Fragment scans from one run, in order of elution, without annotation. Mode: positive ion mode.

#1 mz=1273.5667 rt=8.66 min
         mz rel_int [%]
    337.029           6
    393.076          10
    404.958           6
    447.707           7
    478.828           6
    510.824           8
    519.488           5
    526.146          10
    526.232           7
    571.364           5
    581.227          67
    582.239          15
    583.236           7
    637.288         100
    638.197           6
    638.290          68
    639.290          19
    640.284           7
    659.251          10
    660.256           6
   1089.265           5
   1273.569          25

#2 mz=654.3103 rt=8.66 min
         mz rel_int [%]
    119.948          11
    147.128          11
    189.164          10
    239.034          10
    244.751          12
    295.102          17
    337.013          22
    337.283          10
    338.015          11
    339.957          10
    393.073          47
    394.069          22
    469.093          21
    470.112          16
    525.159          13
    527.068          11
    581.224          69
    582.231          24
    637.288         100
    637.614          12
    638.288          32
    639.268          17

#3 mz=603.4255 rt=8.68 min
         mz rel_int [%]
    193.071           2
    204.849           2
    250.126           2
    286.288           2
    288.177           2
    361.790           2
    390.845           2
    395.763           2
    398.436           2
    418.470           2
    425.169           2
    441.316           2
    455.659           2
    486.796           2
    522.604           2
    548.207           2
    563.225           3
    570.024           2
    576.270           2
    580.545           2
    600.450           2
    603.426         100

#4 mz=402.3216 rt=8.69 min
         mz rel_int [%]
     92.055          11
    116.987          10
    119.082          10
    145.172          10
    147.115          22
    161.127          15
    189.151          16
    202.163          10
    251.024          11
    254.997          11
    270.281          11
    283.269          13
    347.124          11
    356.133          19
    357.122          11
    357.984          11
    359.137          12
    365.132          23
    366.131          13
    368.136          38
    377.143          17
    402.321         100

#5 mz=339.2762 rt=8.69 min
         mz rel_int [%]
     62.077           9
     99.983           7
    120.018           9
    123.112           8
    177.107           9
    250.246           7
    253.902           7
    281.249           7
    292.906           8
    304.317          11
    319.230          11
    337.104           8
    339.275         100

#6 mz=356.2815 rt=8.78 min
         mz rel_int [%]
     60.891           2
    109.133           3
    121.073           2
    138.067           3
    140.139           2
    153.151           3
    228.130           3
    231.073           2
    237.105           3
    254.089           3
    266.336           3
    270.222           2
    274.182           3
    279.976           3
    297.149           3
    300.017           3
    301.283           2
    311.701           2
    353.195           3
    354.213           4
    354.269           5
    356.282         100

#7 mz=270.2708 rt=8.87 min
         mz rel_int [%]
     95.075           5
    147.036           5
    155.905           7
    156.970           6
    158.851           6
    158.959          15
    163.141           6
    184.070           5
    191.173           8
    209.190           6
    229.132           6
    234.946           6
    251.227           7
    268.259           6
    270.270         100

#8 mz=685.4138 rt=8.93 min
         mz rel_int [%]
    208.934           8
    221.166          33
    222.171          10
    250.172          31
    266.162          10
    279.207           8
    301.201          19
    302.201           8
    312.992           9
    316.165           7
    356.282          79
    357.279           8
    362.286          11
    392.850          10
    408.296          20
    409.298          18
    431.153           9
    451.374           8
    578.188           8
    629.883          10
    643.326           8
    685.415         100

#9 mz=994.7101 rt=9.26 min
         mz rel_int [%]
    277.146           8
    331.174           5
    332.269           7
    397.031           5
    513.134           5
    579.639           7
    592.270           6
    665.026           5
    685.411         100
    686.417          39
    686.859           6
    687.077           6
    687.409          18
    687.560           7
    688.010           7
    688.434           9
    689.278           7
    700.468           6
    711.417           6
    712.615           6
    722.001           6
    768.278           6

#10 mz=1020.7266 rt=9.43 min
         mz rel_int [%]
    269.065           9
    350.883           9
    355.289           8
    359.303          15
    385.993           8
    394.236           9
    410.681           8
    512.458           8
    556.815           9
    623.461           9
    637.981           9
    654.973           8
    665.097          12
    685.410         100
    686.162           8
    686.419          57
    687.423          14
    687.570           9
    850.570           9
    915.563          13
    919.077           9
    930.268           8

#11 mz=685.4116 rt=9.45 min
         mz rel_int [%]
    177.126          11
    205.077           9
    259.863           9
    276.861          10
    287.171          12
    337.316          11
    351.159           9
    354.884          10
    355.283          10
    355.788           8
    359.216           8
    461.288           9
    464.345          12
    515.468           8
    519.361           9
    519.424          10
    522.940          17
    541.777          11
    545.369           9
    644.511           9
    683.386           9
    685.415         100

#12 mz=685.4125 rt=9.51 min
         mz rel_int [%]
    123.077          14
    144.072          14
    177.012          14
    215.144          19
    275.079          12
    300.803          13
    314.935          13
    315.200          13
    378.893          14
    423.746          17
    429.081          12
    497.219          13
    509.192          12
    519.361          12
    577.111          17
    642.544          15
    644.295          14
    644.811          13
    661.320          15
    678.950          12
    683.409          19
    685.414         100

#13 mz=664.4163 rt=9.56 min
         mz rel_int [%]
    221.139           9
    226.965          10
    326.073           9
    343.349          11
    358.297          23
    420.806           9
    421.271           9
    439.216          10
    440.201          12
    495.257          13
    496.251          12
    504.304           9
    551.311          16
    573.378           9
    584.267          10
    608.794           9
    629.429           9
    653.431           9
    654.423           9
    661.939          16
    662.430          23
    664.415         100

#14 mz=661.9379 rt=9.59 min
         mz rel_int [%]
    226.911          56
    289.266          56
    320.865          56
    322.921          53
    324.103          53
    325.259          54
    329.865          54
    338.326          54
    348.078          57
    358.311          61
    407.200          64
    409.214          58
    414.866          60
    478.815          54
    544.806          56
    551.311          97
    566.759          58
    607.360         100
    610.327          65
    653.920          61
    659.468          56
    660.425          62

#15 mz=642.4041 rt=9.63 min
         mz rel_int [%]
    133.078           4
    144.078           3
    246.182           2
    265.145           2
    265.168           2
    266.170           3
    305.160           7
    305.238           4
    305.943           3
    306.185           5
    307.213           7
    311.213           2
    311.257           3
    358.288           4
    380.779           3
    389.261           3
    427.026           3
    565.869           3
    639.923           3
    640.431          17
    640.484           4
    642.405         100

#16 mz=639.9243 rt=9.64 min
         mz rel_int [%]
    133.082          31
    161.015          30
    188.089          35
    207.108          30
    210.814          31
    275.967          33
    309.187          32
    311.262          29
    358.292          45
    403.297          29
    441.316          28
    450.807          28
    499.840          32
    513.260          36
    516.815          51
    543.376          28
    548.254          29
    575.730          31
    619.611          32
    632.924          36
    637.949          36
    639.926         100

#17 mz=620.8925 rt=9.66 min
         mz rel_int [%]
    144.068          15
    185.085          17
    221.132          14
    253.274          12
    254.133          16
    263.124          13
    276.143          13
    286.305          14
    287.304          14
    290.157          18
    294.909          17
    322.864          13
    428.248          12
    484.261          14
    558.818          13
    599.509          13
    609.398          22
    609.892          28
    617.896          15
    617.909          13
    618.947          12
    620.890         100

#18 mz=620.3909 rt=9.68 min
         mz rel_int [%]
     48.953           3
    134.083           3
    144.075           3
    166.078           3
    204.149           3
    232.130           3
    249.101           3
    280.252           3
    285.188           3
    286.297           4
    333.184           3
    449.389           3
    460.212           3
    522.586           3
    609.389           3
    609.897           3
    617.417           3
    617.909          11
    618.289           3
    618.430           4
    618.516           3
    620.392         100

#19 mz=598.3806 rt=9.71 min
         mz rel_int [%]
    177.083           4
    237.127           5
    260.159           4
    261.097           4
    263.119          10
    263.185           4
    277.165           8
    320.177           7
    321.175           4
    325.258           6
    418.759           5
    428.248           4
    461.741           5
    488.941           8
    553.481           5
    587.157           5
    587.885           5
    588.537           5
    595.350           5
    595.907           9
    596.373           6
    598.378         100

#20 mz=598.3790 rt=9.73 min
         mz rel_int [%]
    155.177           4
    177.110           5
    212.798           5
    232.133           7
    263.115          11
    265.956           4
    283.165           4
    298.165           6
    311.027           5
    331.174           4
    336.246           5
    402.270           5
    525.032           4
    543.362           4
    565.888           5
    587.393           4
    587.877           5
    588.416           5
    595.900          10
    596.411          13
    596.582           6
    598.376         100

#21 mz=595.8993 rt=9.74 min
         mz rel_int [%]
     97.030          22
    177.101          22
    188.092          51
    216.920          24
    219.165          24
    244.147          23
    254.127          23
    263.119          51
    264.117          40
    265.165          25
    271.929          30
    276.897          27
    287.289          21
    310.304          22
    511.353          28
    513.323          22
    543.854          25
    587.397          34
    587.678          21
    587.885          31
    588.426          31
    595.902         100

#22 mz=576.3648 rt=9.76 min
         mz rel_int [%]
    122.078           8
    133.073           7
    172.973           8
    191.120           7
    201.120           7
    210.124           8
    221.132           7
    240.914           7
    241.115           8
    255.118           8
    278.891           7
    349.874           7
    533.204           7
    539.075           7
    565.896           8
    566.380           9
    572.411           8
    573.259           7
    573.382          14
    573.878          23
    574.393           7
    576.365         100

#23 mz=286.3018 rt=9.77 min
         mz rel_int [%]
    146.116           5
    147.065           6
    160.062           6
    160.917           5
    169.222          10
    175.058           8
    200.918           7
    227.202           6
    231.170           7
    233.880           5
    239.936           6
    284.235           5
    284.288           4
    286.302         100

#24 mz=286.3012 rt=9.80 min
         mz rel_int [%]
    119.084           4
    137.086           6
    142.007           4
    156.888           5
    175.063           5
    176.067           5
    215.883           5
    220.929           5
    223.027           5
    226.246           5
    233.074           5
    236.937           7
    268.292           4
    284.272           5
    284.320           6
    286.301         100

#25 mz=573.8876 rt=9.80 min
         mz rel_int [%]
     45.048          29
    125.127          28
    133.088          37
    142.166          32
    144.080          42
    146.104          28
    166.073          32
    221.140          38
    236.119          30
    239.083          28
    320.690          41
    352.896          28
    358.309          34
    402.299          32
    444.281          34
    556.810          29
    563.372          28
    563.414          31
    565.370          50
    565.870          88
    566.359          34
    573.892         100

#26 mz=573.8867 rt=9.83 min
         mz rel_int [%]
    142.035          55
    144.071          41
    187.122          46
    210.106          44
    270.274          49
    276.149          49
    299.872          41
    316.112          44
    338.117          46
    358.247          47
    358.300          42
    380.771          46
    390.318          43
    391.329          44
    393.876          43
    414.769          46
    441.207          41
    450.283          48
    549.037          44
    565.376          97
    565.888          47
    573.879         100

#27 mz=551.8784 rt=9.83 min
         mz rel_int [%]
    113.123          17
    232.127          16
    243.131          15
    250.983          14
    265.155          21
    270.275          14
    310.290          14
    311.276          14
    418.246          15
    471.915          14
    480.986          16
    511.341          14
    525.265          17
    532.598          20
    532.832          15
    542.903          22
    543.363          53
    543.869          25
    544.611          14
    548.375          14
    550.318          14
    551.875         100

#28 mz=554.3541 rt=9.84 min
         mz rel_int [%]
    155.177           3
    188.106           2
    254.127           3
    293.704           3
    312.300           2
    380.282           2
    380.786           2
    390.365           3
    417.217           3
    424.308           3
    448.828           3
    477.318           3
    542.194           3
    543.344           3
    543.377           5
    543.870           4
    544.388           3
    551.371           4
    551.830           4
    551.886           9
    552.373           4
    554.355         100

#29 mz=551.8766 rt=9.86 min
         mz rel_int [%]
    188.092          44
    189.106          21
    199.090          23
    199.121          25
    210.118          24
    229.895          22
    232.124          27
    254.127          23
    255.140          21
    270.284          21
    276.126          23
    358.762          25
    400.775          35
    406.236          25
    416.928          24
    417.221          24
    482.926          25
    543.365         100
    543.858          54
    544.138          26
    545.359          21
    551.877          41

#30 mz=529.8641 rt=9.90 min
         mz rel_int [%]
    107.969          57
    144.059          46
    166.090          62
    185.961          52
    226.938          53
    232.127          49
    254.140          49
    331.243          49
    333.780          55
    336.261          73
    341.353          48
    399.239          53
    406.240          55
    421.226          48
    424.792          49
    481.254          51
    521.352          76
    521.404          72
    521.841         100
    522.357          48
    524.367          61
    527.381          69

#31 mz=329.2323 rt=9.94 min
         mz rel_int [%]
    109.095           4
    112.137           4
    125.114           3
    131.104           3
    154.160           3
    202.183           3
    209.049           4
    215.200           4
    236.040           4
    237.764           3
    267.774           3
    268.258          10
    269.277           3
    285.269           6
    285.726           3
    286.271          14
    288.184           4
    289.151           6
    304.267           4
    305.304           3
    325.240           4
    329.233         100

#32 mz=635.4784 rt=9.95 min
         mz rel_int [%]
     75.873           9
    205.185           8
    258.268           8
    269.117           8
    272.155          10
    283.259           7
    325.250           9
    329.229         100
    330.235          28
    337.009           8
    340.342           7
    356.058           8
    381.152           9
    455.854           8
    489.170           9
    507.223           8
    565.163          10
    569.444          10
    577.393           8
    608.789           9
    633.128          30
    635.475          91

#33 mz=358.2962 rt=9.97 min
         mz rel_int [%]
     49.035           7
     99.024           6
    106.020           4
    108.081           6
    118.124           6
    121.933           6
    134.094           6
    139.053           5
    222.121           5
    260.162           4
    263.120           5
    323.222           6
    323.294           4
    330.179           4
    338.328           4
    342.192           4
    355.368           5
    355.931           4
    356.286           4
    358.299         100

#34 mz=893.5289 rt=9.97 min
         mz rel_int [%]
    217.950           6
    329.223           4
    360.247           5
    415.714           5
    447.256           5
    448.027           4
    470.209           5
    484.235           5
    516.028           4
    521.354           4
    535.104           5
    538.208           6
    539.222         100
    540.225          41
    541.216          16
    556.501           5
    583.202           6
    615.234           7
    615.246           8
    817.738           5
    890.582           5
    893.527          90

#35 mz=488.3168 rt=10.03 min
         mz rel_int [%]
    166.085           6
    219.109           6
    277.222           5
    287.114           4
    322.249           6
    351.184           5
    359.269           5
    402.079           5
    425.789           5
    435.117           5
    439.153           5
    444.294           5
    455.366           4
    455.502           4
    456.313           5
    473.315           6
    477.309           5
    477.328           8
    477.831           7
    485.301           8
    485.835           5
    488.317         100

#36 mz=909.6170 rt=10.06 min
         mz rel_int [%]
    133.084           3
    161.010           3
    249.110           3
    251.232           3
    255.000           3
    294.171           4
    330.241           4
    342.866           3
    344.792           3
    391.987           5
    413.270           5
    493.330           4
    627.109           3
    723.864           3
    767.170           5
    898.415           3
    898.463           4
    899.286           3
    906.574           4
    906.720           3
    907.877           3
    909.623         100

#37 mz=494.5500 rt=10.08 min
         mz rel_int [%]
     95.087           7
     97.057           5
    160.123           8
    209.090          11
    242.282          10
    249.802           6
    250.205           6
    254.282           6
    267.233           5
    270.303          11
    280.286           5
    282.309           5
    288.901           5
    330.215           6
    357.122           7
    362.183           6
    399.278           6
    461.186           8
    479.514           7
    481.973           6
    492.358           5
    494.548         100

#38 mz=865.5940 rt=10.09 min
         mz rel_int [%]
    158.964          10
    399.322           8
    459.199          10
    465.199          12
    485.234           8
    493.869           7
    504.425           7
    513.549          10
    533.240          51
    533.861          10
    561.234           7
    592.253          50
    593.253         100
    594.232           7
    594.282          11
    595.646           7
    718.780           8
    733.717           8
    813.657           7
    862.591           9
    863.306           7
    865.593          59

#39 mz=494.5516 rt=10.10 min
         mz rel_int [%]
    141.154           8
    144.063           8
    158.955           7
    164.913           7
    226.222           9
    226.252           7
    238.210           6
    242.279           8
    270.306          14
    272.280           7
    359.235           9
    360.844          10
    361.294           8
    362.915           7
    443.346           7
    463.227           7
    471.004           9
    477.453          10
    478.484           8
    480.458           8
    492.702          10
    494.550         100

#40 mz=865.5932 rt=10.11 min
         mz rel_int [%]
    216.979           7
    226.938           8
    321.186           7
    369.817           8
    425.315           8
    437.191           9
    442.835           8
    459.216          15
    460.212           9
    462.751           8
    524.754          11
    532.079           7
    533.233          45
    592.247          46
    593.256          98
    684.948           7
    776.714           7
    822.880           8
    861.632          11
    863.686           9
    864.037           7
    865.592         100

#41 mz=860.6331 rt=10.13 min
         mz rel_int [%]
     84.094          79
    165.087          71
    221.129          80
    247.082          56
    320.865          72
    322.850          51
    329.225          55
    382.816          53
    397.213          51
    399.251          49
    404.325          53
    466.527          49
    550.400          59
    550.591          65
    748.454          57
    754.456          61
    780.468          59
    798.390          52
    857.573         100
    857.684          76
    858.634          51
    860.624          63

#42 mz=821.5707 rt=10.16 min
         mz rel_int [%]
    160.955           6
    240.920           6
    312.313           9
    352.821           8
    400.026           6
    416.440           6
    433.280          11
    444.315           8
    446.873           7
    510.529          10
    511.535           6
    512.548           7
    513.562           7
    549.942           7
    550.372           6
    642.730           6
    685.432           8
    817.641           8
    821.571         100

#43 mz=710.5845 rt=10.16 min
         mz rel_int [%]
    153.094           4
    228.009           4
    327.076           4
    334.294          29
    334.342           5
    335.303          12
    336.290           4
    336.316           5
    337.075           4
    398.225           4
    399.272         100
    400.280          12
    403.305           5
    433.280           4
    480.838           4
    542.764           4
    561.314           4
    595.350           4
    626.436           4
    707.123           4
    707.437           4
    707.494           5

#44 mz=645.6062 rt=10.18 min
         mz rel_int [%]
    125.092           2
    210.075           2
    240.217           2
    251.750           2
    274.251           2
    296.871           2
    312.317          24
    313.321           4
    334.298         100
    335.245           2
    335.301          28
    336.303           6
    336.352           2
    338.330          21
    375.318           3
    460.810           2
    507.393           2
    589.358           3

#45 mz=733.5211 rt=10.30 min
         mz rel_int [%]
    113.087           7
    149.124           6
    158.964          12
    267.956           5
    278.881           6
    312.151           8
    338.321           6
    394.200           7
    394.264           6
    395.252           7
    399.219           6
    403.221           6
    474.786           6
    477.353           6
    535.947           6
    551.872           7
    558.216           6
    581.504           6
    702.013           6
    731.450           8
    731.627           8
    733.520         100

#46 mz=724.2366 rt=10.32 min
         mz rel_int [%]
    359.037           9
    399.062           6
    415.104           4
    416.101           6
    494.139           4
    549.205          10
    627.139           7
    667.178          17
    668.182          13
    669.187           8
    670.200           6
    683.098           4
    683.212         100
    684.213          47
    685.211          55
    685.417           4
    685.474           4
    686.214          20
    686.312           4
    721.435           5
    721.491           5
    724.230          22

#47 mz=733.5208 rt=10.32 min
         mz rel_int [%]
    113.057           5
    144.997           4
    151.148           6
    226.928           5
    280.906           5
    310.139           5
    329.301           4
    331.229           5
    347.191           6
    360.315           4
    363.150           5
    393.295           7
    394.299           5
    465.478           5
    470.252           4
    549.527           7
    562.776           5
    565.812           4
    580.746           4
    661.182           5
    688.401           4
    733.521         100

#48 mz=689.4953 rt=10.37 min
         mz rel_int [%]
    109.095           7
    122.076           6
    154.103           6
    253.056           5
    263.185           7
    281.216           5
    295.200           6
    320.854           6
    349.126           6
    351.208           5
    353.801           5
    356.798           5
    368.815           8
    373.243           6
    524.950           6
    549.462           6
    657.395           5
    683.360           6
    685.407          10
    686.409          10
    687.417           7
    689.495         100

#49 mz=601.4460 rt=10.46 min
         mz rel_int [%]
    144.056           6
    203.112           5
    234.983           6
    261.947           7
    263.075           6
    263.116          14
    263.990           5
    265.917           5
    322.861           5
    329.995           5
    339.869           5
    347.299           6
    360.315           5
    384.684           5
    419.256           5
    472.357           5
    484.546           5
    556.984           5
    598.374           6
    599.392           5
    599.919           5
    601.446         100

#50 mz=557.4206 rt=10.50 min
         mz rel_int [%]
    216.923           5
    218.919           5
    220.928           6
    221.164           7
    226.946           8
    227.952           7
    310.301           5
    311.285          14
    312.281           5
    348.881           9
    352.897           5
    380.072           5
    397.265           6
    430.913           5
    441.128           5
    479.773           9
    499.783           5
    514.772           5
    524.348           6
    554.358           7
    554.560           6
    557.423         100

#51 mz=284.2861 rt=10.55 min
         mz rel_int [%]
    109.099           5
    133.938           5
    146.065           8
    151.145           7
    182.087           9
    191.966           6
    197.216           7
    200.917           7
    215.825           6
    216.205           6
    226.950           6
    232.855           8
    233.053           7
    235.181           8
    237.176           6
    240.908           6
    241.165           8
    255.092           7
    266.275          14
    268.295           6
    282.264           6
    284.286         100

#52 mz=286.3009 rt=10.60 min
         mz rel_int [%]
     77.922           7
    101.114           6
    115.956           6
    121.117           5
    146.101           7
    175.054           5
    186.050           9
    201.193           8
    216.905           5
    218.930           6
    222.905           6
    238.176           6
    240.109           7
    249.818           7
    284.284          42
    286.302         100

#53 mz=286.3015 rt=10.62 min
         mz rel_int [%]
    116.838           6
    146.058           6
    149.949           6
    151.074           7
    175.058          10
    188.054           7
    189.079          16
    198.092           7
    202.084          11
    214.063           6
    222.897           6
    225.169           7
    226.947           7
    229.798           6
    233.083           6
    256.984           6
    257.271           7
    267.311           8
    269.199           9
    272.149           6
    284.285          51
    286.302         100

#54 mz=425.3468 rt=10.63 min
         mz rel_int [%]
    133.972           9
    140.989          11
    144.055           6
    218.903           9
    227.238          10
    240.920          12
    294.892           8
    307.146           9
    309.288          12
    309.666          10
    333.944          10
    358.956          10
    359.126          10
    360.323          17
    360.840           8
    375.091           8
    385.746          11
    396.238          11
    425.347         100

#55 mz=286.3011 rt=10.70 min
         mz rel_int [%]
     82.012           8
     97.100           6
    131.022           4
    144.001           4
    148.141           5
    156.049           5
    175.057           5
    200.147           7
    220.937           5
    240.911           5
    254.733           5
    268.296           6
    284.282          12
    286.301         100

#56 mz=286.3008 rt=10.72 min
         mz rel_int [%]
     75.049           6
     77.975           5
    157.102           4
    175.065           5
    176.990           5
    186.048           5
    186.999           4
    201.072           8
    202.180           4
    203.856           3
    207.240           5
    209.216           5
    214.969           4
    216.923           3
    218.910           3
    229.020           5
    258.156           4
    263.133           4
    268.281           4
    279.769           5
    284.286          15
    286.300         100

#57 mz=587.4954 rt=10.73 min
         mz rel_int [%]
    117.953           6
    127.912           6
    141.046           7
    199.169           8
    229.889           8
    240.809           7
    247.830           9
    250.169         100
    251.173          21
    252.875           6
    263.117           6
    267.959           6
    300.886           6
    308.900           8
    316.190           6
    322.857           7
    342.814           6
    353.004          11
    475.806           6
    495.662           6
    568.552           7
    574.361           7

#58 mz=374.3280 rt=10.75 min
         mz rel_int [%]
    133.082           7
    140.050           7
    151.047           8
    184.869           9
    201.021           7
    205.955           6
    218.088           6
    235.123           7
    256.828           6
    262.153           9
    283.242           7
    287.775           7
    290.927           8
    326.242           7
    342.195           7
    358.326           7
    372.348           7
    374.326         100

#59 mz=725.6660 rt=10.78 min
         mz rel_int [%]
    249.164           8
    262.204           8
    305.969           5
    330.881           7
    337.956           7
    358.213           8
    360.311           9
    374.326         100
    375.328          23
    376.326           5
    379.320           6
    389.272           6
    460.818           6
    636.825           5
    679.417           6
    685.413          15
    686.374           8
    686.411          13
    705.407           6
    722.461          11
    723.449           5
    724.129           8

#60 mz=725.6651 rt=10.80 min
         mz rel_int [%]
    133.975           8
    163.999          11
    175.079          10
    203.033           9
    207.128          11
    226.945           8
    333.006           9
    334.118          12
    371.147           9
    374.329         100
    375.333          32
    376.348          14
    437.112          10
    437.869           9
    481.724           8
    685.419          57
    686.406          12
    687.422           9
    721.445           8
    722.474           8
    722.519          12
    723.949          10

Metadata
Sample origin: Pseudomonas aeruginosa
Mass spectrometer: maXis
Preparation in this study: Ethyl acetate extraction of cultures; LC-MS on a maXis qTOF instrument.
Extract: ethyl acetate
Treatment: monoculture
Strain: CF isolate 4448C
Project: Extractions of P. aeruginosa CF and S. aureus JE2 interactions
MassIVE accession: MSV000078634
